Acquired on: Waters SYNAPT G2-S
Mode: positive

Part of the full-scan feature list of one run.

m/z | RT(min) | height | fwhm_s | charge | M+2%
722.506 | 0.55 | 2.2e3 | 6 | - | -
399.249 | 0.57 | 5.1e4 | 4 | - | -
299.161 | 0.57 | 1.1e4 | 6 | - | -
663.450 | 0.57 | 6.9e3 | 4 | - | -
339.052 | 0.59 | 1.8e4 | 3 | 1 | -
232.135 | 0.59 | 9.3e3 | 3 | - | -
273.066 | 0.59 | 6.3e3 | 6 | - | -
243.065 | 0.59 | 2.0e3 | 3 | - | -
216.138 | 0.61 | 4.1e5 | 4 | - | -
285.075 | 0.61 | 5.3e4 | 4 | 1 | -
202.120 | 0.61 | 2.2e4 | 4 | - | -
144.083 | 0.61 | 1.8e4 | 3 | - | -
323.057 | 0.61 | 1.7e4 | 3 | - | -
173.083 | 0.61 | 1.6e4 | 7 | - | -
123.044 | 0.61 | 9.5e3 | 5 | 1 | -
313.069 | 0.61 | 8.6e3 | 3 | - | -
257.079 | 0.61 | 8.0e3 | 7 | 1 | -
188.106 | 0.61 | 6.3e3 | 3 | 1 | -
174.090 | 0.61 | 4.2e3 | 7 | - | -
119.085 | 0.61 | 3.6e3 | 4 | - | -
225.053 | 0.61 | 2.9e3 | 3 | - | -
157.088 | 0.61 | 2.8e3 | 6 | - | -
178.122 | 0.61 | 2.3e3 | 4 | - | -
234.095 | 0.61 | 2.1e3 | 3 | - | -
255.064 | 0.63 | 1.0e6 | 3 | 1 | -
190.122 | 0.63 | 2.2e4 | 4 | - | -
335.021 | 0.63 | 1.6e4 | 4 | - | -
164.106 | 0.63 | 5.8e3 | 4 | - | -
199.074 | 0.63 | 5.3e3 | 5 | - | -
271.082 | 0.63 | 4.2e3 | 4 | - | -
133.064 | 0.63 | 3.7e3 | 4 | - | -
107.049 | 0.63 | 2.7e3 | 8 | - | -
121.101 | 0.63 | 2.7e3 | 5 | - | -
181.064 | 0.63 | 2.5e3 | 4 | - | -
152.062 | 0.63 | 2.3e3 | 5 | - | -
234.148 | 0.64 | 1.3e5 | 4 | 1 | -
287.054 | 0.64 | 3.9e3 | 5 | - | -
175.148 | 0.64 | 3.8e3 | 4 | - | -
367.010 | 0.64 | 3.0e3 | 4 | - | -
192.137 | 0.64 | 2.9e3 | 4 | - | -
203.117 | 0.64 | 2.9e3 | 3 | - | -
176.107 | 0.64 | 2.8e3 | 4 | 1 | -
193.158 | 0.64 | 2.4e3 | 4 | - | -
251.162 | 0.64 | 2.4e3 | 4 | - | -
148.075 | 0.64 | 2.3e3 | 5 | - | -
176.070 | 0.64 | 2.2e3 | 4 | - | -
164.070 | 0.66 | 2.8e4 | 3 | - | -
353.031 | 0.66 | 1.1e4 | 4 | - | -
273.074 | 0.66 | 3.0e3 | 9 | - | -
134.060 | 0.68 | 5.4e5 | 3 | - | -
351.016 | 0.68 | 6.4e4 | 4 | 1 | 3
106.065 | 0.68 | 3.3e4 | 3 | - | -
337.036 | 0.68 | 1.7e4 | 3 | - | -
250.143 | 0.68 | 6.7e3 | 6 | - | -
118.065 | 0.68 | 6.6e3 | 7 | - | -
246.112 | 0.68 | 5.6e3 | 5 | - | -
285.075 | 0.69 | 2.7e4 | 3 | - | -
156.102 | 0.69 | 9.7e3 | 7 | - | -
301.070 | 0.69 | 8.5e3 | 4 | 1 | -
110.060 | 0.69 | 6.0e3 | 4 | - | -
177.102 | 0.69 | 4.2e3 | 3 | - | -
409.021 | 0.69 | 3.5e3 | 6 | - | -
187.123 | 0.69 | 2.1e3 | 3 | - | -
335.021 | 0.71 | 1.8e5 | 3 | - | -
162.055 | 0.71 | 1.6e4 | 4 | - | -
346.167 | 0.71 | 1.4e4 | 3 | - | -
140.071 | 0.71 | 3.1e3 | 4 | - | -
181.097 | 0.71 | 2.9e3 | 4 | - | -
166.097 | 0.71 | 2.4e3 | 5 | - | -
151.086 | 0.71 | 2.4e3 | 6 | - | -
122.060 | 0.73 | 5.6e4 | 4 | - | -
202.016 | 0.73 | 4.7e4 | 4 | - | -
276.124 | 0.73 | 3.8e3 | 4 | - | -
209.128 | 0.73 | 3.7e3 | 4 | - | -
277.215 | 0.73 | 3.5e3 | 3 | - | -
165.127 | 0.73 | 3.4e3 | 4 | - | -
139.074 | 0.73 | 3.4e3 | 4 | - | -
162.091 | 0.73 | 3.1e3 | 5 | - | -
179.143 | 0.73 | 3.0e3 | 4 | - | -
153.090 | 0.73 | 2.9e3 | 3 | - | -
190.086 | 0.73 | 2.9e3 | 4 | - | -
137.096 | 0.73 | 2.5e3 | 4 | - | -
149.059 | 0.73 | 2.4e3 | 4 | - | -
187.146 | 0.73 | 2.4e3 | 7 | - | -
207.137 | 0.73 | 2.2e3 | 5 | - | -
175.147 | 0.73 | 2.1e3 | 5 | - | -
159.117 | 0.73 | 2.1e3 | 5 | - | -
207.113 | 0.73 | 2.0e3 | 5 | - | -
344.152 | 0.75 | 6.2e4 | 3 | - | -
234.148 | 0.75 | 2.7e4 | 4 | - | -
298.096 | 0.75 | 2.5e4 | 3 | 1 | -
136.061 | 0.75 | 1.5e4 | 3 | - | -
298.201 | 0.75 | 1.2e4 | 3 | 1 | -
219.137 | 0.75 | 8.8e3 | 5 | - | -
166.050 | 0.75 | 8.2e3 | 3 | - | -
379.167 | 0.75 | 7.5e3 | 3 | - | -
305.156 | 0.75 | 6.8e3 | 3 | - | -
283.174 | 0.75 | 6.7e3 | 4 | - | -
174.091 | 0.75 | 6.6e3 | 4 | - | -
349.182 | 0.75 | 6.5e3 | 3 | - | -
411.184 | 0.75 | 5.9e3 | 5 | - | -
301.219 | 0.75 | 5.8e3 | 5 | - | -
281.106 | 0.75 | 5.5e3 | 3 | 1 | -
365.157 | 0.75 | 5.2e3 | 3 | - | -
237.123 | 0.75 | 5.1e3 | 3 | - | -
237.148 | 0.75 | 4.9e3 | 4 | - | -
266.137 | 0.75 | 4.9e3 | 11 | - | -
265.154 | 0.75 | 4.6e3 | 5 | - | -
231.140 | 0.75 | 4.6e3 | 4 | - | -
151.111 | 0.75 | 4.4e3 | 4 | - | -
409.182 | 0.75 | 4.4e3 | 4 | - | -
126.022 | 0.75 | 4.2e3 | 4 | - | -
268.154 | 0.75 | 4.1e3 | 5 | - | -
191.106 | 0.75 | 4.0e3 | 4 | - | -
220.063 | 0.75 | 4.0e3 | 3 | - | -
184.060 | 0.75 | 3.7e3 | 3 | - | -
133.101 | 0.75 | 3.6e3 | 5 | - | -
146.060 | 0.75 | 3.4e3 | 5 | - | -
241.143 | 0.75 | 3.4e3 | 4 | - | -
393.208 | 0.75 | 3.3e3 | 3 | - | -
177.127 | 0.75 | 3.3e3 | 4 | - | -
263.164 | 0.75 | 3.1e3 | 6 | - | -
279.171 | 0.75 | 2.9e3 | 3 | - | -
297.138 | 0.75 | 2.9e3 | 4 | - | -
148.039 | 0.75 | 2.9e3 | 3 | - | -
240.159 | 0.75 | 2.9e3 | 10 | - | -
121.101 | 0.75 | 2.9e3 | 6 | - | -
227.140 | 0.75 | 2.8e3 | 4 | - | -
149.096 | 0.75 | 2.8e3 | 12 | - | -
135.116 | 0.75 | 2.8e3 | 12 | - | -
342.136 | 0.75 | 2.7e3 | 3 | - | -
321.130 | 0.75 | 2.7e3 | 4 | - | -
178.086 | 0.75 | 2.7e3 | 4 | - | -
261.129 | 0.75 | 2.7e3 | 5 | - | -
197.128 | 0.75 | 2.6e3 | 5 | - | -
235.132 | 0.75 | 2.6e3 | 11 | - | -
242.174 | 0.75 | 2.6e3 | 3 | - | -
163.111 | 0.75 | 2.5e3 | 13 | - | -
189.102 | 0.75 | 2.5e3 | 5 | - | -
310.200 | 0.75 | 2.5e3 | 6 | - | -
137.060 | 0.75 | 2.4e3 | 9 | - | -
189.127 | 0.75 | 2.4e3 | 5 | - | -
226.143 | 0.75 | 2.4e3 | 11 | - | -
254.174 | 0.75 | 2.4e3 | 3 | - | -
281.174 | 0.75 | 2.4e3 | 3 | - | -
121.064 | 0.75 | 2.4e3 | 4 | - | -
105.070 | 0.75 | 2.4e3 | 6 | - | -
145.101 | 0.75 | 2.3e3 | 5 | - | -
261.149 | 0.75 | 2.3e3 | 4 | - | -
147.117 | 0.75 | 2.3e3 | 4 | - | -
165.091 | 0.75 | 2.3e3 | 6 | - | -
239.148 | 0.75 | 2.3e3 | 7 | - | -
185.080 | 0.75 | 2.2e3 | 3 | - | -
109.101 | 0.75 | 2.2e3 | 4 | - | -
193.159 | 0.75 | 2.2e3 | 6 | - | -
205.122 | 0.75 | 2.2e3 | 4 | - | -
135.080 | 0.75 | 2.2e3 | 5 | - | -
223.132 | 0.75 | 2.2e3 | 6 | - | -
198.123 | 0.75 | 2.2e3 | 9 | - | -
179.106 | 0.75 | 2.2e3 | 7 | - | -
294.169 | 0.75 | 2.2e3 | 4 | - | -
120.080 | 0.75 | 2.1e3 | 3 | - | -
247.132 | 0.75 | 2.1e3 | 5 | - | -
195.137 | 0.75 | 2.1e3 | 11 | - | -
107.085 | 0.75 | 2.1e3 | 5 | - | -
153.054 | 0.75 | 2.1e3 | 5 | - | -
229.123 | 0.75 | 2.1e3 | 5 | - | -
290.139 | 0.75 | 2.1e3 | 4 | - | -
123.117 | 0.75 | 2.0e3 | 4 | - | -
245.095 | 0.76 | 1.4e4 | 4 | - | -
398.252 | 0.76 | 1.0e4 | 4 | 1 | -
256.154 | 0.76 | 6.6e3 | 7 | - | -
123.055 | 0.76 | 5.5e3 | 9 | - | -
127.039 | 0.76 | 4.5e3 | 5 | - | -
358.258 | 0.76 | 4.4e3 | 4 | - | -
239.139 | 0.76 | 4.0e3 | 18 | - | -
326.138 | 0.76 | 4.0e3 | 4 | - | -
330.226 | 0.76 | 3.3e3 | 4 | - | -
412.141 | 0.76 | 3.2e3 | 9 | - | -
181.122 | 0.76 | 3.1e3 | 8 | - | -
377.151 | 0.76 | 2.7e3 | 3 | - | -
244.154 | 0.76 | 2.5e3 | 12 | - | -
310.162 | 0.78 | 1.7e4 | 4 | 1 | -
215.084 | 0.78 | 5.4e3 | 12 | - | -
279.083 | 0.78 | 2.8e3 | 10 | - | -
264.120 | 0.80 | 4.6e3 | 8 | - | -
308.146 | 0.80 | 2.7e3 | 9 | - | -
303.131 | 0.80 | 2.2e3 | 9 | - | -
188.073 | 0.81 | 2.4e4 | 10 | 1 | 4
374.252 | 0.81 | 1.4e4 | 11 | 1 | -
242.138 | 0.81 | 2.9e3 | 9 | 1 | -
142.068 | 0.81 | 2.6e3 | 11 | - | -
281.148 | 0.81 | 2.4e3 | 10 | - | -
253.154 | 0.84 | 3.3e3 | 9 | - | -
238.143 | 0.84 | 2.8e3 | 14 | - | -
156.065 | 0.84 | 2.0e3 | 9 | - | -
270.169 | 0.86 | 9.8e3 | 11 | 1 | -
252.159 | 0.86 | 8.7e3 | 13 | - | -
297.144 | 0.86 | 6.4e3 | 11 | 1 | -
332.330 | 0.86 | 6.0e3 | 7 | 1 | -
309.144 | 0.86 | 2.9e3 | 9 | - | -
168.065 | 0.86 | 2.9e3 | 23 | - | -
213.123 | 0.86 | 2.1e3 | 22 | - | -
153.065 | 0.88 | 2.8e4 | 17 | 1 | -
154.050 | 0.88 | 1.0e4 | 15 | 1 | -
372.237 | 0.88 | 2.8e3 | 37 | 1 | -
136.039 | 0.89 | 5.0e4 | 17 | - | -
181.097 | 0.89 | 3.4e3 | 13 | 1 | -
199.107 | 0.95 | 2.6e3 | 19 | - | -
137.043 | 0.96 | 3.5e3 | 19 | 1 | -
142.086 | 0.96 | 2.8e3 | 11 | 1 | -
166.122 | 0.98 | 2.5e3 | 25 | - | -
360.361 | 1.03 | 1.1e4 | 13 | 1 | 4
140.070 | 1.03 | 2.3e3 | 20 | - | -
287.145 | 1.03 | 2.0e3 | 25 | - | -
332.330 | 1.05 | 2.8e4 | 13 | 1 | 3
154.097 | 1.05 | 1.3e4 | 26 | 1 | -
211.118 | 1.05 | 9.6e3 | 26 | 1 | -
154.086 | 1.05 | 4.6e3 | 15 | - | -
136.087 | 1.05 | 3.1e3 | 24 | - | -
152.070 | 1.05 | 2.0e3 | 20 | - | -
167.092 | 1.07 | 2.5e4 | 16 | 1 | -
140.081 | 1.07 | 1.1e4 | 10 | 1 | -
139.098 | 1.07 | 5.1e3 | 16 | 1 | -
184.097 | 1.07 | 3.8e3 | 28 | - | -
125.071 | 1.07 | 3.1e3 | 23 | - | -
112.087 | 1.07 | 3.0e3 | 13 | - | -
175.047 | 1.07 | 2.9e3 | 7 | - | -
172.040 | 1.07 | 2.5e3 | 15 | - | -
223.106 | 1.07 | 2.0e3 | 9 | - | -
122.071 | 1.08 | 3.4e3 | 17 | - | -
319.126 | 1.08 | 3.3e3 | 22 | - | -
182.080 | 1.08 | 2.1e3 | 12 | - | -
150.055 | 1.11 | 2.4e4 | 10 | 1 | -
183.112 | 1.13 | 2.6e3 | 20 | - | -
329.193 | 1.13 | 2.3e3 | 18 | 1 | -
253.120 | 1.13 | 2.0e3 | 20 | - | -
301.064 | 1.15 | 3.3e3 | 9 | 1 | -
246.133 | 1.20 | 5.4e3 | 23 | 1 | -
120.055 | 1.20 | 3.1e3 | 11 | - | -
248.125 | 1.20 | 2.0e3 | 16 | - | -
276.082 | 1.21 | 2.3e3 | 16 | 1 | -
225.122 | 1.21 | 2.2e3 | 18 | - | -
235.118 | 1.27 | 1.2e4 | 20 | 1 | -
268.114 | 1.27 | 4.4e3 | 12 | 1 | 21
282.118 | 1.27 | 4.3e3 | 20 | 1 | -
255.073 | 1.27 | 2.8e3 | 15 | 1 | -
224.125 | 1.27 | 2.1e3 | 17 | - | -
267.077 | 1.27 | 2.1e3 | 20 | - | -
311.073 | 1.30 | 1.3e4 | 9 | 1 | 6
150.077 | 1.30 | 3.6e3 | 19 | - | -
327.047 | 1.30 | 3.2e3 | 12 | 1 | -
409.181 | 1.30 | 3.2e3 | 18 | - | -
289.115 | 1.30 | 3.0e3 | 22 | - | -
284.091 | 1.30 | 2.4e3 | 12 | 1 | -
305.086 | 1.30 | 2.3e3 | 18 | - | -
321.059 | 1.30 | 2.3e3 | 12 | - | -
252.120 | 1.32 | 5.8e3 | 22 | - | -
208.094 | 1.32 | 4.1e3 | 13 | 1 | -
425.156 | 1.32 | 2.6e3 | 20 | 1 | -
284.110 | 1.32 | 2.5e3 | 19 | 1 | -
136.062 | 1.33 | 1.8e4 | 8 | 1 | -
268.104 | 1.33 | 8.3e3 | 29 | 1 | 11
316.211 | 1.35 | 3.6e3 | 19 | 1 | -
130.065 | 1.38 | 5.4e3 | 32 | - | -
143.030 | 1.38 | 4.0e3 | 9 | 1 | 19
366.154 | 1.40 | 4.5e3 | 48 | - | -
284.330 | 1.40 | 2.1e3 | 42 | 1 | -
197.128 | 1.41 | 5.4e3 | 13 | - | -
304.299 | 1.43 | 4.8e3 | 143 | - | -
243.101 | 1.45 | 2.2e3 | 25 | 1 | -
139.050 | 1.50 | 1.5e4 | 18 | - | -
175.126 | 1.50 | 8.9e3 | 16 | 1 | -
188.073 | 1.52 | 2.2e3 | 15 | - | -
194.190 | 1.59 | 2.0e3 | 13 | 1 | -
114.066 | 1.65 | 6.7e4 | 25 | - | -
184.063 | 1.72 | 4.8e3 | 24 | - | -
142.086 | 1.73 | 2.7e3 | 28 | - | -
227.125 | 1.73 | 2.0e3 | 25 | - | -
115.069 | 1.75 | 3.2e3 | 25 | - | -
137.046 | 1.80 | 4.0e3 | 28 | 1 | -
112.050 | 1.84 | 5.1e3 | 27 | 1 | -
258.108 | 1.84 | 2.0e3 | 9 | - | -
190.050 | 1.85 | 6.0e3 | 37 | 1 | -
273.075 | 1.85 | 3.4e3 | 29 | 1 | -
149.046 | 1.85 | 3.2e3 | 10 | - | -
166.072 | 1.87 | 4.4e4 | 14 | 1 | -
271.059 | 1.87 | 6.2e3 | 33 | 1 | -
144.044 | 1.89 | 2.4e3 | 38 | - | -
447.090 | 1.93 | 8.5e3 | 35 | 1 | -
181.086 | 1.93 | 2.5e3 | 32 | - | -
174.148 | 1.93 | 2.1e3 | 15 | - | -
126.066 | 1.97 | 3.2e3 | 14 | - | -
241.052 | 1.97 | 2.1e3 | 21 | - | -
183.112 | 2.02 | 7.8e3 | 7 | 1 | -
297.144 | 2.04 | 2.9e3 | 12 | 1 | -
181.060 | 2.04 | 2.0e3 | 27 | - | -
130.122 | 2.09 | 2.1e4 | 6 | 1 | -
112.112 | 2.09 | 4.0e3 | 6 | 1 | -
166.086 | 2.09 | 2.6e3 | 5 | - | -
339.064 | 2.11 | 2.0e3 | 23 | 1 | 18
317.094 | 2.12 | 2.5e3 | 19 | - | -
130.065 | 2.16 | 5.3e3 | 8 | 1 | -
377.144 | 2.16 | 4.9e3 | 32 | 1 | 4
159.051 | 2.19 | 5.0e3 | 18 | 1 | -
334.121 | 2.20 | 3.4e3 | 14 | - | -
176.077 | 2.20 | 3.3e3 | 13 | - | -
126.022 | 2.24 | 2.2e3 | 29 | - | -
338.049 | 2.37 | 3.1e3 | 11 | 1 | 85
200.127 | 2.39 | 4.4e3 | 7 | 1 | -
446.052 | 2.39 | 3.5e3 | 12 | 1 | 67
444.055 | 2.39 | 3.1e3 | 12 | - | -
499.055 | 2.39 | 2.7e3 | 11 | 1 | 71
433.111 | 2.47 | 2.3e3 | 37 | - | -
264.053 | 2.49 | 2.1e3 | 38 | - | -
147.044 | 2.51 | 6.4e3 | 8 | 1 | -
170.081 | 2.51 | 4.5e3 | 17 | 1 | -
146.060 | 2.51 | 3.2e3 | 20 | 1 | -
366.153 | 2.52 | 5.9e3 | 8 | 1 | -
297.143 | 2.52 | 3.7e3 | 7 | 1 | -
137.045 | 2.54 | 5.0e3 | 22 | - | -
237.123 | 2.54 | 3.7e3 | 15 | - | -
192.101 | 2.54 | 2.9e3 | 14 | - | -
251.138 | 2.54 | 2.6e3 | 16 | - | -
281.079 | 2.54 | 2.1e3 | 37 | - | -
138.055 | 2.56 | 3.0e4 | 13 | 1 | -
160.133 | 2.57 | 1.2e4 | 10 | 1 | -
150.091 | 2.59 | 9.2e3 | 16 | - | -
807.170 | 2.59 | 2.0e3 | 32 | 1 | -
279.133 | 2.63 | 5.4e3 | 15 | 1 | -
149.059 | 2.63 | 2.2e3 | 39 | - | -
544.124 | 2.63 | 2.1e3 | 34 | 1 | -
175.122 | 2.64 | 3.9e3 | 14 | 1 | 7
266.138 | 2.66 | 6.0e3 | 36 | - | -
316.211 | 2.68 | 5.5e3 | 18 | 1 | -
126.066 | 2.68 | 2.2e3 | 8 | - | -
150.077 | 2.76 | 2.4e3 | 15 | - | -
263.138 | 2.77 | 4.2e3 | 30 | 1 | -
245.113 | 2.77 | 2.0e3 | 23 | 1 | 19
124.075 | 2.81 | 2.5e3 | 19 | 1 | -
116.070 | 2.81 | 2.4e3 | 41 | - | -
232.154 | 2.86 | 2.2e3 | 27 | - | -
374.253 | 2.88 | 4.1e3 | 16 | 1 | -
130.122 | 2.88 | 3.6e3 | 10 | - | -
116.107 | 2.89 | 3.2e3 | 17 | 1 | -
182.067 | 2.93 | 2.3e3 | 21 | 1 | -
188.034 | 3.01 | 3.9e3 | 28 | 1 | -
206.044 | 3.03 | 2.1e4 | 19 | 1 | -
160.039 | 3.03 | 4.1e3 | 20 | 1 | -
181.086 | 3.03 | 3.6e3 | 10 | 1 | -
237.148 | 3.04 | 2.8e3 | 11 | 1 | -
149.107 | 3.15 | 5.7e3 | 15 | 1 | -
280.165 | 3.15 | 4.6e3 | 37 | 1 | -
257.080 | 3.16 | 4.8e3 | 11 | 1 | -
433.109 | 3.18 | 2.2e3 | 14 | 1 | -
124.024 | 3.18 | 2.1e3 | 50 | - | -
180.100 | 3.20 | 5.2e3 | 14 | 1 | -
158.118 | 3.21 | 5.1e5 | 18 | 1 | 1
196.073 | 3.23 | 2.0e3 | 14 | - | -
315.227 | 3.28 | 2.2e3 | 13 | 1 | -
120.081 | 3.29 | 3.7e3 | 11 | 1 | -
138.055 | 3.33 | 2.0e3 | 15 | 1 | -
287.196 | 3.35 | 5.8e3 | 6 | 1 | -
301.212 | 3.35 | 5.2e3 | 7 | 1 | -
166.084 | 3.35 | 3.3e3 | 11 | 1 | -
285.075 | 3.36 | 6.5e3 | 9 | 1 | -
461.106 | 3.36 | 4.9e3 | 9 | 1 | -
431.096 | 3.38 | 6.9e4 | 8 | 1 | -
255.065 | 3.40 | 4.9e4 | 8 | 1 | -
202.118 | 3.43 | 5.7e3 | 20 | 1 | -
433.108 | 3.43 | 3.3e3 | 11 | 1 | -
165.054 | 3.43 | 3.2e3 | 12 | 1 | -
220.118 | 3.45 | 1.5e4 | 10 | 1 | -
162.055 | 3.45 | 4.7e3 | 9 | 1 | -
184.097 | 3.45 | 4.5e3 | 9 | - | -
126.091 | 3.45 | 2.6e3 | 9 | - | -
254.150 | 3.45 | 2.0e3 | 8 | - | -
257.080 | 3.47 | 2.8e4 | 8 | 1 | -
202.107 | 3.47 | 6.3e3 | 11 | 1 | -
273.075 | 3.47 | 4.4e3 | 9 | 1 | -
112.075 | 3.47 | 3.5e3 | 8 | - | -
477.101 | 3.47 | 3.0e3 | 7 | - | -
123.044 | 3.47 | 2.2e3 | 9 | 1 | -
527.048 | 3.47 | 2.1e3 | 8 | 1 | 15
271.060 | 3.48 | 2.8e4 | 7 | 1 | -
164.070 | 3.48 | 2.5e4 | 7 | 1 | -
150.077 | 3.48 | 7.6e3 | 8 | - | -
282.119 | 3.48 | 6.7e3 | 8 | 1 | -
447.091 | 3.48 | 6.5e3 | 8 | 1 | -
330.059 | 3.48 | 6.3e3 | 8 | 1 | -
279.133 | 3.48 | 5.1e3 | 10 | - | -
171.076 | 3.48 | 4.0e3 | 8 | - | -
310.128 | 3.48 | 2.3e3 | 5 | 1 | -
511.052 | 3.48 | 2.2e3 | 8 | 1 | -
181.133 | 3.48 | 2.1e3 | 8 | - | -
215.118 | 3.48 | 2.0e3 | 6 | - | -
340.102 | 3.50 | 5.7e4 | 6 | 1 | 3
150.055 | 3.50 | 5.8e3 | 7 | - | -
326.087 | 3.50 | 5.5e3 | 6 | 1 | -
139.050 | 3.50 | 4.4e3 | 7 | 1 | 10
